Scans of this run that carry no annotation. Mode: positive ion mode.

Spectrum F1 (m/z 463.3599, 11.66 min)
DOMINANT: m/z 463.3639
MINOR: m/z 88.1119	430.0984
TRACE: m/z 73.0451	342.0217	383.3154	402.9495	403.2097	403.2873	445.1884	445.3001	445.3738	446.1143

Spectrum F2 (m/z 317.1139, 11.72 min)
DOMINANT: m/z 317.1146
MINOR: m/z 256.9631
TRACE: m/z 57.0694	80.9456	88.1098	88.1195	98.9752	104.9911	123.1193	154.9394	158.9314	174.0151	203.1017	216.1729	257.2558	258.2505	274.9735	292.9827	299.1608	299.2757	300.2631

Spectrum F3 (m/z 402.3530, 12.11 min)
DOMINANT: m/z 283.2628	402.3568
MINOR: m/z 301.1415
TRACE: m/z 342.0958

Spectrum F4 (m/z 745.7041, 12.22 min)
DOMINANT: m/z 745.7045
TRACE: m/z 265.2546	604.5374

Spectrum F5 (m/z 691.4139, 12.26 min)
DOMINANT: m/z 413.2651
MAJOR: m/z 301.1398	691.4167

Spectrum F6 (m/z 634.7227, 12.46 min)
DOMINANT: m/z 634.7217
TRACE: m/z 284.3318	291.2320	574.8110	617.4253

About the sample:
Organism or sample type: Homo sapiens
Run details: material: cells; method: QTOF positive mode; dose: 200 uM; medium: delipidated serum DMEM; treatment: oleic acid; strain: Huh7 Lok cell line; genotype: GCKR knockdown; time: 24 h
Data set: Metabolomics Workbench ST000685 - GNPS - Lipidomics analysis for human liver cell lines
